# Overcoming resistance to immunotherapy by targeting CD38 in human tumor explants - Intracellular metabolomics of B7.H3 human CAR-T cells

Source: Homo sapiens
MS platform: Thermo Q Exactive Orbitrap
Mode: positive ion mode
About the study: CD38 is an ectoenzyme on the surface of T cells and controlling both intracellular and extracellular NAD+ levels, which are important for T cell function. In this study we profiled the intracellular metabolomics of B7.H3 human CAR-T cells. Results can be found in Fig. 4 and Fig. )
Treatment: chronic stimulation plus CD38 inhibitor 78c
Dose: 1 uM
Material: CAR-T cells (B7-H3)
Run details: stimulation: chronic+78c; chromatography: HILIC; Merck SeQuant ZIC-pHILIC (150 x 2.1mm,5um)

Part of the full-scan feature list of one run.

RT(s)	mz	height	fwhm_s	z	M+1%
428	252.096	2.1e5	22	-	-
429	153.066	1.0e6	19	-	-
429	339.130	7.7e5	30	-	-
429	181.061	3.9e5	16	-	-
429	294.145	2.9e5	8	-	-
429	182.057	2.4e5	10	-	-
429	285.072	2.2e5	15	-	-
431	325.065	1.5e6	14	-	-
431	177.066	8.2e5	15	-	-
431	187.072	6.8e5	14	-	-
431	85.029	5.4e5	14	-	-
431	219.098	5.0e5	34	-	-
431	358.198	4.6e5	14	-	-
431	225.087	3.7e5	19	-	-
431	224.040	3.6e5	15	-	-
431	299.119	3.4e5	9	-	-
431	121.063	2.5e5	14	-	-
431	212.106	2.3e5	21	-	-
431	248.124	2.3e5	13	-	-
432	284.099	1.6e6	13	1	15
432	195.077	1.6e6	16	1	17
432	84.045	1.3e6	16	-	-
432	183.077	1.3e6	19	1	10
432	103.039	1.1e6	15	-	-
432	244.095	9.5e5	10	-	-
432	152.048	8.8e5	185	-	-
432	233.114	8.5e5	16	-	-
432	203.067	6.7e5	15	-	-
432	306.081	5.7e5	14	-	-
432	198.043	2.9e5	12	-	-
432	220.129	2.2e5	12	-	-
433	120.072	2.3e5	9	-	-
434	152.057	1.9e6	14	1	8
434	209.093	4.4e5	17	-	-
434	128.034	4.0e5	34	-	-
434	133.061	2.3e5	12	-	-
435	122.079	7.3e5	15	-	-
435	156.102	5.8e5	14	-	-
435	122.072	3.8e5	21	-	-
439	116.066	1.1e6	7	-	-
439	116.104	5.3e5	16	-	-
439	122.120	4.8e5	14	-	-
439	218.212	2.5e5	80	-	-
440	354.203	2.5e5	7	-	-
441	117.068	9.8e5	13	-	-
441	157.098	6.3e5	17	-	-
441	194.103	4.0e5	16	-	-
441	327.159	3.6e5	20	-	-
442	121.088	1.5e6	9	-	-
442	163.111	7.1e5	13	-	-
442	203.139	5.3e5	15	-	-
443	372.141	5.2e5	13	-	-
443	378.154	5.1e5	9	-	-
443	74.072	2.4e5	14	-	-
445	280.062	2.9e5	16	-	-
445	297.070	2.3e5	16	-	-
446	158.093	1.2e6	15	-	-
446	378.140	9.7e5	14	1	23
446	333.173	3.4e5	19	-	-
446	278.077	3.0e5	20	-	-
446	283.132	2.6e5	12	-	-
447	184.061	9.7e5	24	-	-
447	160.097	6.6e5	17	-	-
447	147.092	4.9e5	26	-	-
447	307.040	2.1e5	22	-	-
448	208.076	4.4e5	14	-	-
449	193.061	2.3e5	28	-	-
450	279.059	2.2e6	16	-	-
450	211.072	1.3e6	16	1	12
450	384.154	8.6e5	13	-	-
450	269.075	6.5e5	13	-	-
450	189.124	4.9e5	19	-	-
450	389.032	2.4e5	20	-	-
450	295.033	2.2e5	17	-	-
450	349.040	2.1e5	20	-	-
452	115.039	1.7e6	19	-	-
452	285.058	1.6e6	26	1	14
452	175.072	1.6e6	16	-	-
452	169.061	9.6e5	23	-	-
452	367.050	8.7e5	21	-	-
452	276.091	6.6e5	64	-	-
452	113.035	4.9e5	14	-	-
452	230.066	4.4e5	23	-	-
452	381.137	4.1e5	28	-	-
452	350.145	3.5e5	8	-	-
452	188.075	3.1e5	22	-	-
452	786.164	2.9e5	13	-	-
452	366.054	2.7e5	16	-	-
452	170.082	2.4e5	29	-	-
452	304.067	2.1e5	43	-	-
453	184.108	1.1e6	17	-	-
453	202.071	7.3e5	20	-	-
453	148.087	4.4e5	16	-	-
453	150.103	2.8e5	15	-	-
454	236.073	3.4e5	16	-	-
454	245.186	3.2e5	19	-	-
455	256.107	6.4e5	15	-	-
455	322.104	5.7e5	16	-	-
455	366.140	3.2e5	16	-	-
455	192.117	2.8e5	10	-	-
455	233.135	2.2e5	13	-	-
456	257.090	7.1e5	13	-	-
456	129.092	4.8e5	15	-	-
456	444.151	3.5e5	12	-	-
456	222.113	2.4e5	78	-	-
457	124.087	1.6e6	72	-	-
457	119.049	1.3e6	14	1	11
457	144.097	8.0e5	15	-	-
457	454.178	7.7e5	10	-	-
457	173.082	7.3e5	14	-	-
457	150.076	5.1e5	19	-	-
457	289.073	3.3e5	22	-	-
457	227.055	3.3e5	22	-	-
457	123.079	3.2e5	20	-	-
457	319.064	2.8e5	21	-	-
457	430.241	2.6e5	10	-	-
457	121.077	2.2e5	26	-	-
459	147.044	1.2e6	14	-	-
459	128.071	7.3e5	13	-	-
459	118.065	7.1e5	20	-	-
459	194.113	3.1e5	13	-	-
459	326.124	3.0e5	15	-	-
459	121.065	2.9e5	13	-	-
459	301.054	2.5e5	27	-	-
459	575.130	2.5e5	19	-	-
460	229.155	1.4e6	14	-	-
460	172.116	7.2e5	158	-	-
460	203.122	3.3e5	15	-	-
460	191.111	3.2e5	29	-	-
460	197.045	3.0e5	20	-	-
461	105.074	3.2e5	63	-	-
462	344.135	1.1e6	22	-	-
462	146.082	9.5e5	13	-	-
462	153.066	7.2e5	17	-	-
462	172.061	5.0e5	24	-	-
464	142.134	4.2e5	47	-	-
466	137.071	1.1e6	28	-	-
466	155.082	9.7e5	38	-	-
466	187.144	4.0e5	72	-	-
467	162.127	2.4e5	9	-	-
468	257.027	7.2e5	16	-	-
468	299.086	3.6e5	15	-	-
468	162.100	2.7e5	9	-	-
469	206.103	1.6e6	26	1	10
469	244.093	3.8e5	35	-	-
469	139.018	3.2e5	108	-	-
469	290.269	2.7e5	78	-	-
470	201.051	1.0e6	22	-	-
470	163.110	9.6e5	13	-	-
470	239.067	6.6e5	37	-	-
470	200.056	4.8e5	52	-	-
470	231.062	4.3e5	20	-	-
470	328.124	3.9e5	12	-	-
470	154.057	3.5e5	12	-	-
470	377.120	2.9e5	23	-	-
470	102.092	2.9e5	14	-	-
473	230.028	2.7e5	28	-	-
474	86.060	7.2e5	63	-	-
474	250.051	6.3e5	58	-	-
474	302.136	4.1e5	30	-	-
474	449.040	3.7e5	22	-	-
474	392.288	3.3e5	261	-	-
474	277.041	2.9e5	36	-	-
475	263.124	1.5e6	14	1	12
475	197.975	2.9e5	31	-	-
476	141.066	1.4e6	43	1	10
476	194.118	9.4e5	230	-	-
476	162.057	3.8e5	17	-	-
476	361.125	2.2e5	16	-	-
476	262.130	2.2e5	19	-	-
477	209.060	5.5e5	13	-	-
477	390.104	5.3e5	31	-	-
477	212.104	4.8e5	26	-	-
477	235.081	3.8e5	31	-	-
478	277.089	5.3e5	14	-	-
478	261.121	5.3e5	58	-	-
478	379.122	2.6e5	13	-	-
479	251.988	4.5e5	34	-	-
479	203.053	4.5e5	14	-	-
479	296.086	2.6e5	21	-	-
481	239.103	2.4e5	24	-	-
481	275.101	2.4e5	24	-	-
482	222.098	4.5e5	31	-	-
482	218.114	4.0e5	26	-	-
482	318.130	2.7e5	19	-	-
483	240.108	5.0e5	9	-	-
483	212.087	2.6e5	17	-	-
483	256.130	2.2e5	26	-	-
484	319.114	2.5e5	42	-	-
485	173.056	1.1e6	15	-	-
485	385.129	6.3e5	13	-	-
485	146.166	5.8e5	95	-	-
485	178.123	4.4e5	73	-	-
485	211.012	3.6e5	12	-	-
485	207.098	3.6e5	17	-	-
485	292.114	3.0e5	13	-	-
485	188.053	2.4e5	9	-	-
486	329.062	1.6e6	10	1	17
486	351.044	6.9e5	10	-	-
486	123.056	4.1e5	59	-	-
